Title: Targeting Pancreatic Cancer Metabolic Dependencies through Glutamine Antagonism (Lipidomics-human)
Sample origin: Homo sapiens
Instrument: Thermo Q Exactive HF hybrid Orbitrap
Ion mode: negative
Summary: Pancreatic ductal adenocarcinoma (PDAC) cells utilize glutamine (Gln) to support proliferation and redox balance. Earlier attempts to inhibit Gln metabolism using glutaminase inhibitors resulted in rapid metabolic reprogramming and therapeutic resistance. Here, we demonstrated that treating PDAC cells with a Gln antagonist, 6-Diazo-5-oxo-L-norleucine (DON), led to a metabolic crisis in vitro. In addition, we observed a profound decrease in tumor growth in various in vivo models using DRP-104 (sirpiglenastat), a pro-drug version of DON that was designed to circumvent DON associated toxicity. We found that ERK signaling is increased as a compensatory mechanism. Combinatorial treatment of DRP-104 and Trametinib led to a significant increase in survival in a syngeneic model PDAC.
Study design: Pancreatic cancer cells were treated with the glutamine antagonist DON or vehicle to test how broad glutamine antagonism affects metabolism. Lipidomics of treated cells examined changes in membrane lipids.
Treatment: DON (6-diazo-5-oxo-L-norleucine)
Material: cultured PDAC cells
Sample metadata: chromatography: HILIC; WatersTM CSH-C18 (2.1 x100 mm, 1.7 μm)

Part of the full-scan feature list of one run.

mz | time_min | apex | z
77.7630 | 2.53 | 5.4e4 | -
121.5294 | 2.53 | 5.2e4 | -
337.3290 | 2.53 | 5.1e4 | -
365.7360 | 2.53 | 4.8e4 | -
121.4528 | 2.53 | 4.8e4 | -
326.5777 | 2.53 | 4.7e4 | -
77.7141 | 2.53 | 4.6e4 | -
393.2788 | 2.53 | 4.5e4 | -
121.4664 | 2.53 | 4.4e4 | -
364.3576 | 2.53 | 4.4e4 | -
121.5649 | 2.53 | 4.4e4 | -
77.7863 | 2.53 | 4.3e4 | -
686.4737 | 2.53 | 4.3e4 | -
121.4099 | 2.53 | 4.3e4 | -
77.8040 | 2.53 | 4.3e4 | -
888.5634 | 2.53 | 3.9e4 | -
776.5406 | 2.53 | 3.9e4 | -
184.0180 | 2.53 | 3.7e4 | -
77.7529 | 2.53 | 3.6e4 | -
253.0885 | 2.53 | 3.6e4 | -
312.3679 | 2.53 | 3.5e4 | -
309.9754 | 2.53 | 3.5e4 | -
216.0499 | 2.53 | 3.4e4 | -
726.5424 | 2.53 | 3.3e4 | -
697.4784 | 2.53 | 3.3e4 | -
91.0050 | 2.53 | 3.2e4 | -
215.9966 | 2.53 | 3.1e4 | -
125.2450 | 2.53 | 2.8e4 | -
759.4967 | 2.53 | 2.7e4 | -
845.5717 | 2.53 | 2.6e4 | -
146.0709 | 2.56 | 1.3e5 | -
189.0769 | 2.56 | 1.3e5 | -
134.0345 | 2.56 | 1.3e5 | -
123.0549 | 2.56 | 1.2e5 | -
198.0774 | 2.56 | 1.2e5 | -
144.0553 | 2.56 | 1.2e5 | -
150.0658 | 2.56 | 1.1e5 | -
122.0345 | 2.56 | 1.0e5 | -
752.5405 | 2.56 | 1.0e5 | 1
190.0721 | 2.56 | 9.6e4 | -
225.0883 | 2.56 | 8.9e4 | -
124.0501 | 2.56 | 8.8e4 | -
149.0455 | 2.56 | 8.7e4 | -
256.1610 | 2.56 | 8.5e4 | -
196.0619 | 2.56 | 8.4e4 | -
77.7254 | 2.56 | 8.3e4 | -
162.0661 | 2.56 | 8.2e4 | -
199.0725 | 2.56 | 8.0e4 | -
157.1221 | 2.56 | 7.8e4 | -
79.9555 | 2.56 | 7.6e4 | -
187.0614 | 2.56 | 7.4e4 | -
341.3047 | 2.56 | 7.3e4 | -
107.0149 | 2.56 | 7.2e4 | -
165.9776 | 2.56 | 6.9e4 | -
281.1624 | 2.56 | 6.8e4 | -
202.0725 | 2.56 | 6.5e4 | -
121.0393 | 2.56 | 6.4e4 | -
121.4558 | 2.56 | 6.4e4 | -
184.0615 | 2.56 | 6.3e4 | -
119.0599 | 2.56 | 6.3e4 | -
82.0285 | 2.56 | 6.2e4 | -
230.1037 | 2.56 | 6.0e4 | -
135.0549 | 2.56 | 6.0e4 | -
138.0657 | 2.56 | 5.9e4 | -
205.1588 | 2.56 | 5.9e4 | -
107.0236 | 2.56 | 5.8e4 | -
160.0501 | 2.56 | 5.8e4 | -
269.1208 | 2.56 | 5.7e4 | -
96.0552 | 2.56 | 5.7e4 | -
764.5613 | 2.56 | 5.6e4 | -
173.0822 | 2.56 | 5.5e4 | -
378.7439 | 2.56 | 5.4e4 | -
279.1477 | 2.56 | 5.3e4 | -
77.7652 | 2.56 | 5.0e4 | -
174.0772 | 2.56 | 4.3e4 | -
121.4705 | 2.56 | 4.0e4 | -
162.0770 | 2.56 | 4.0e4 | -
77.7598 | 2.56 | 3.9e4 | -
125.8987 | 2.56 | 3.7e4 | -
379.2622 | 2.56 | 3.6e4 | -
293.1905 | 2.56 | 3.6e4 | -
104.6368 | 2.56 | 3.6e4 | -
77.7878 | 2.56 | 3.5e4 | -
77.7434 | 2.56 | 3.3e4 | -
447.1327 | 2.59 | 1.2e5 | 1
336.3264 | 2.59 | 1.2e5 | -
110.0346 | 2.59 | 1.0e5 | -
688.4892 | 2.59 | 8.4e4 | 1
486.1687 | 2.59 | 8.0e4 | -
548.2155 | 2.59 | 7.6e4 | -
77.7761 | 2.59 | 6.3e4 | -
302.2553 | 2.59 | 6.0e4 | -
108.0552 | 2.59 | 5.8e4 | -
804.5730 | 2.59 | 5.6e4 | 1
77.7591 | 2.59 | 5.6e4 | -
121.5321 | 2.59 | 5.4e4 | -
77.7829 | 2.59 | 5.0e4 | -
321.1514 | 2.59 | 4.1e4 | -
509.2867 | 2.59 | 4.0e4 | -
121.4821 | 2.59 | 4.0e4 | -
311.2323 | 2.59 | 3.8e4 | -
134.0457 | 2.59 | 3.8e4 | -
135.0663 | 2.59 | 3.6e4 | -
77.8048 | 2.59 | 3.4e4 | -
77.7417 | 2.59 | 3.4e4 | -
211.0415 | 2.59 | 3.1e4 | -
401.3262 | 2.59 | 3.0e4 | -
121.4688 | 2.59 | 2.9e4 | -
215.9981 | 2.59 | 2.7e4 | -
121.4842 | 2.59 | 2.4e4 | -
764.5028 | 2.62 | 1.3e5 | 1
299.2581 | 2.62 | 1.2e5 | -
790.5197 | 2.62 | 1.1e5 | 1
767.5224 | 2.62 | 1.1e5 | -
341.1783 | 2.62 | 1.1e5 | -
715.5081 | 2.62 | 9.3e4 | -
297.0570 | 2.62 | 9.3e4 | -
77.7247 | 2.62 | 8.9e4 | -
225.1850 | 2.62 | 8.8e4 | -
794.5418 | 2.62 | 8.7e4 | 1
339.0829 | 2.62 | 8.4e4 | -
121.4318 | 2.62 | 8.0e4 | -
485.8136 | 2.62 | 7.6e4 | -
671.4637 | 2.62 | 7.2e4 | -
698.5549 | 2.62 | 6.2e4 | -
312.2905 | 2.62 | 5.9e4 | -
121.5104 | 2.62 | 5.8e4 | -
844.5667 | 2.62 | 5.7e4 | -
121.5166 | 2.62 | 5.4e4 | -
77.7644 | 2.62 | 5.2e4 | -
267.1049 | 2.62 | 4.8e4 | -
121.4804 | 2.62 | 4.8e4 | -
77.7334 | 2.62 | 4.7e4 | -
121.5232 | 2.62 | 4.6e4 | -
121.4741 | 2.62 | 4.5e4 | -
93.4892 | 2.62 | 4.3e4 | -
700.4990 | 2.62 | 4.1e4 | -
283.1095 | 2.62 | 3.9e4 | -
121.4491 | 2.62 | 3.7e4 | -
256.2013 | 2.62 | 3.7e4 | -
756.5502 | 2.62 | 3.5e4 | -
77.7533 | 2.62 | 3.4e4 | -
254.2687 | 2.62 | 3.1e4 | -
293.1211 | 2.62 | 2.6e4 | -
306.1779 | 2.65 | 1.1e5 | -
269.2113 | 2.65 | 8.0e4 | -
281.3341 | 2.65 | 7.0e4 | -
77.7727 | 2.65 | 6.5e4 | -
312.2890 | 2.65 | 6.0e4 | -
298.3685 | 2.65 | 6.0e4 | -
121.5148 | 2.65 | 5.9e4 | -
112.9842 | 2.65 | 5.6e4 | -
121.4720 | 2.65 | 5.3e4 | -
121.5054 | 2.65 | 5.0e4 | -
77.7800 | 2.65 | 4.9e4 | -
77.7735 | 2.65 | 4.8e4 | -
449.1481 | 2.65 | 4.7e4 | -
213.1851 | 2.65 | 4.6e4 | -
235.1364 | 2.65 | 4.4e4 | -
77.7385 | 2.65 | 4.2e4 | -
169.0973 | 2.65 | 4.1e4 | -
77.7495 | 2.65 | 4.0e4 | -
297.0470 | 2.65 | 3.7e4 | -
77.7844 | 2.65 | 3.5e4 | -
77.7515 | 2.65 | 3.5e4 | -
77.7799 | 2.65 | 3.3e4 | -
121.5373 | 2.65 | 3.3e4 | -
119.0488 | 2.65 | 2.3e4 | -
77.7369 | 2.68 | 1.2e5 | -
77.7823 | 2.68 | 1.1e5 | -
385.1773 | 2.68 | 9.2e4 | -
309.2789 | 2.68 | 7.9e4 | -
355.1670 | 2.68 | 6.5e4 | -
341.3054 | 2.68 | 6.5e4 | -
301.2164 | 2.68 | 6.3e4 | -
283.1695 | 2.68 | 6.2e4 | -
267.2319 | 2.68 | 5.6e4 | -
77.7261 | 2.68 | 5.3e4 | -
281.1643 | 2.68 | 5.2e4 | -
253.1590 | 2.68 | 4.8e4 | -
293.0848 | 2.68 | 4.6e4 | -
319.1543 | 2.68 | 4.2e4 | -
233.1902 | 2.68 | 4.1e4 | -
740.5207 | 2.68 | 4.0e4 | -
77.7770 | 2.68 | 3.9e4 | -
93.4878 | 2.68 | 3.8e4 | -
307.1360 | 2.68 | 3.6e4 | -
146.0234 | 2.68 | 3.2e4 | -
121.5041 | 2.68 | 3.1e4 | -
296.2577 | 2.68 | 2.9e4 | -
271.2272 | 2.71 | 1.2e5 | -
223.0274 | 2.71 | 1.0e5 | -
763.5572 | 2.71 | 9.6e4 | -
220.1459 | 2.71 | 7.7e4 | -
309.1697 | 2.71 | 5.8e4 | -
233.1535 | 2.71 | 5.6e4 | -
275.2007 | 2.71 | 5.4e4 | -
263.0738 | 2.71 | 4.7e4 | -
305.2477 | 2.71 | 4.3e4 | -
314.1209 | 2.71 | 3.7e4 | -
313.2380 | 2.71 | 3.5e4 | -
126.9036 | 2.71 | 3.5e4 | -
373.2947 | 2.71 | 3.2e4 | -
317.2108 | 2.71 | 2.8e4 | -
385.1641 | 2.74 | 1.0e5 | -
215.9695 | 2.74 | 6.9e4 | -
299.0252 | 2.74 | 6.1e4 | -
85.0281 | 2.74 | 5.9e4 | -
185.1535 | 2.74 | 5.8e4 | -
87.0437 | 2.74 | 3.8e4 | -
321.1697 | 2.74 | 3.3e4 | -
285.1121 | 2.74 | 3.1e4 | -
83.0488 | 2.74 | 3.0e4 | -
333.2062 | 2.74 | 2.1e4 | -
286.0898 | 2.77 | 9.4e4 | -
116.9272 | 2.77 | 7.5e4 | -
299.1069 | 2.77 | 6.3e4 | -
599.3174 | 2.77 | 5.1e4 | -
522.2821 | 2.77 | 5.0e4 | -
135.0436 | 2.77 | 4.3e4 | -
169.1222 | 2.77 | 4.1e4 | -
298.1807 | 2.77 | 3.8e4 | -
315.2530 | 2.77 | 3.8e4 | -
309.2060 | 2.77 | 3.8e4 | -
303.1367 | 2.77 | 2.3e4 | -
494.2501 | 2.77 | 2.1e4 | -
77.7712 | 2.80 | 9.0e4 | -
597.3021 | 2.80 | 8.2e4 | 1
863.5627 | 2.80 | 5.4e4 | -
125.8986 | 2.80 | 4.2e4 | -
411.1589 | 2.80 | 3.2e4 | -
161.0453 | 2.80 | 3.0e4 | -
77.7259 | 2.80 | 2.6e4 | -
298.3655 | 2.80 | 2.3e4 | -
257.9665 | 2.82 | 7.2e4 | -
163.1122 | 2.82 | 6.1e4 | -
315.1951 | 2.82 | 3.7e4 | -
259.9621 | 2.82 | 3.2e4 | -
462.2972 | 2.82 | 2.4e4 | -
188.0568 | 2.82 | 2.4e4 | -
80.0105 | 2.82 | 2.3e4 | -
619.2879 | 2.82 | 1.9e4 | -
106.0202 | 2.84 | 1.3e5 | -
147.0666 | 2.84 | 1.0e5 | -
136.0502 | 2.84 | 9.8e4 | -
134.0345 | 2.84 | 8.9e4 | -
177.0770 | 2.84 | 8.3e4 | -
582.3389 | 2.84 | 6.4e4 | -
107.0150 | 2.84 | 6.0e4 | -
210.0777 | 2.84 | 5.1e4 | -
162.0666 | 2.84 | 4.9e4 | -
119.0600 | 2.84 | 4.3e4 | -
174.0772 | 2.84 | 4.3e4 | -
116.0240 | 2.84 | 4.1e4 | -
161.0819 | 2.84 | 4.1e4 | -
162.0778 | 2.84 | 4.0e4 | -
214.0725 | 2.84 | 4.0e4 | -
201.0771 | 2.84 | 3.8e4 | -
237.0880 | 2.84 | 3.6e4 | -
200.0929 | 2.84 | 3.4e4 | -
89.0131 | 2.84 | 3.3e4 | -
252.0997 | 2.84 | 3.3e4 | -
158.0461 | 2.84 | 3.2e4 | -
165.0771 | 2.84 | 3.2e4 | -
133.0394 | 2.84 | 3.1e4 | -
146.0345 | 2.84 | 3.0e4 | -
239.1040 | 2.84 | 2.7e4 | -
224.0928 | 2.84 | 2.6e4 | -
156.0554 | 2.84 | 2.6e4 | -
148.0614 | 2.84 | 2.5e4 | -
228.0876 | 2.84 | 2.5e4 | -
160.0501 | 2.84 | 2.3e4 | -
135.0299 | 2.84 | 2.2e4 | -
174.0659 | 2.84 | 2.1e4 | -
169.0510 | 2.84 | 2.1e4 | -
86.0234 | 2.84 | 2.1e4 | -
227.1213 | 2.87 | 4.8e4 | -
163.1112 | 2.87 | 4.0e4 | -
173.1172 | 2.87 | 3.5e4 | -
569.2715 | 2.87 | 3.3e4 | -
134.0708 | 2.87 | 2.6e4 | -
167.0367 | 2.87 | 2.5e4 | -
288.0536 | 2.87 | 2.4e4 | -
435.2500 | 2.87 | 2.3e4 | -
557.3266 | 2.87 | 2.0e4 | -
478.2919 | 2.89 | 8.6e4 | 1
68.0129 | 2.89 | 3.1e4 | -
166.0392 | 2.89 | 2.9e4 | -
329.1894 | 2.89 | 1.9e4 | -
108.0386 | 2.92 | 3.3e4 | -
452.2763 | 2.92 | 3.3e4 | 1
144.0558 | 2.92 | 3.1e4 | -
77.7369 | 2.92 | 2.6e4 | -
319.2266 | 2.92 | 2.5e4 | -
91.0368 | 2.92 | 2.3e4 | -
224.1835 | 2.92 | 2.1e4 | -
211.0754 | 2.94 | 4.7e4 | -
132.8665 | 2.94 | 4.1e4 | -
409.2343 | 2.94 | 2.7e4 | -
464.3129 | 2.94 | 2.7e4 | -
202.0729 | 2.94 | 2.4e4 | -
143.1065 | 2.96 | 1.2e5 | -
106.0599 | 2.96 | 9.5e4 | -
556.3232 | 2.96 | 7.4e4 | -
542.3436 | 2.96 | 2.7e4 | -
329.2318 | 2.96 | 2.7e4 | -
148.0839 | 2.96 | 2.5e4 | -
182.0086 | 2.98 | 1.1e5 | -
167.1068 | 2.98 | 8.1e4 | -
436.2815 | 2.98 | 7.5e4 | 1
227.1067 | 2.98 | 3.5e4 | -
480.3075 | 2.98 | 3.0e4 | -
688.4913 | 2.98 | 2.2e4 | -
211.1443 | 3.01 | 6.8e4 | -
195.0147 | 3.01 | 4.5e4 | -
198.0701 | 3.03 | 8.0e4 | -
105.9350 | 3.03 | 3.2e4 | -
450.2612 | 3.03 | 2.5e4 | -
89.0414 | 3.03 | 1.9e4 | -
94.9962 | 3.05 | 3.7e4 | -
199.1699 | 3.05 | 1.9e4 | -
106.0593 | 3.07 | 1.1e5 | -
110.0347 | 3.07 | 9.0e4 | -
242.1750 | 3.07 | 7.9e4 | -
172.0622 | 3.07 | 4.8e4 | -
175.0616 | 3.07 | 4.4e4 | -
149.0461 | 3.07 | 2.8e4 | -
160.0506 | 3.07 | 2.7e4 | -
174.0781 | 3.07 | 2.6e4 | -
146.0716 | 3.07 | 2.5e4 | -
158.0466 | 3.07 | 2.3e4 | -
165.0778 | 3.07 | 2.1e4 | -
196.0624 | 3.07 | 2.0e4 | -
438.2977 | 3.07 | 2.0e4 | -
161.0828 | 3.07 | 1.9e4 | -
106.0197 | 3.10 | 1.0e5 | -
189.0778 | 3.10 | 3.3e4 | -
173.0827 | 3.10 | 3.0e4 | -
187.0063 | 3.10 | 2.3e4 | -
125.8988 | 3.12 | 4.6e4 | -
121.4757 | 3.12 | 4.5e4 | -
129.0906 | 3.12 | 4.4e4 | -
128.0339 | 3.12 | 4.1e4 | -
77.7358 | 3.12 | 3.1e4 | -
225.0065 | 3.14 | 1.2e5 | -
136.0506 | 3.14 | 7.1e4 | -
93.0171 | 3.14 | 6.2e4 | -
150.0665 | 3.14 | 5.1e4 | -
198.0779 | 3.14 | 4.8e4 | 3
177.0775 | 3.14 | 4.7e4 | -
107.0156 | 3.14 | 3.8e4 | -
108.0189 | 3.14 | 3.6e4 | -
201.0812 | 3.14 | 3.5e4 | -
121.5420 | 3.14 | 3.3e4 | -
107.0241 | 3.14 | 2.7e4 | -
187.0613 | 3.14 | 2.6e4 | -
162.0775 | 3.14 | 2.6e4 | -
204.0878 | 3.14 | 2.3e4 | -
77.7236 | 3.14 | 2.1e4 | -
159.0667 | 3.16 | 7.1e4 | -
190.0730 | 3.16 | 3.7e4 | -
77.7476 | 3.18 | 5.5e4 | -
246.1123 | 3.18 | 5.5e4 | -
77.7705 | 3.18 | 5.1e4 | -
200.0268 | 3.18 | 2.7e4 | -
485.9950 | 3.18 | 2.5e4 | -
68.0131 | 3.18 | 2.4e4 | -
213.0547 | 3.20 | 5.5e4 | -
171.1018 | 3.20 | 3.4e4 | -
93.0176 | 3.23 | 6.6e4 | -
164.9395 | 3.23 | 6.2e4 | -
143.1066 | 3.23 | 3.7e4 | -
182.0928 | 3.23 | 2.4e4 | -
106.0598 | 3.25 | 1.0e5 | -
106.0204 | 3.25 | 9.0e4 | -
77.7472 | 3.25 | 5.6e4 | -
301.1196 | 3.25 | 3.1e4 | -
281.1021 | 3.25 | 2.8e4 | -
203.0924 | 3.25 | 2.6e4 | -
91.0054 | 3.25 | 2.4e4 | -
274.1073 | 3.25 | 2.0e4 | -
161.0462 | 3.25 | 2.0e4 | -
236.0919 | 3.28 | 8.9e4 | -
121.4768 | 3.28 | 8.8e4 | -
115.0749 | 3.28 | 5.7e4 | -
167.0190 | 3.28 | 5.2e4 | -
319.0961 | 3.28 | 3.7e4 | -
526.1633 | 3.28 | 3.2e4 | -
219.9829 | 3.28 | 2.7e4 | -
157.0855 | 3.28 | 2.6e4 | -
182.0448 | 3.28 | 2.4e4 | -
102.0545 | 3.28 | 2.1e4 | -
77.7377 | 3.28 | 2.0e4 | -
202.1072 | 3.30 | 1.3e5 | -
121.4743 | 3.30 | 9.7e4 | -
121.4980 | 3.30 | 7.5e4 | -
77.7705 | 3.30 | 7.2e4 | -
300.1801 | 3.30 | 5.9e4 | -
485.9882 | 3.30 | 5.5e4 | -
77.7811 | 3.30 | 5.3e4 | -
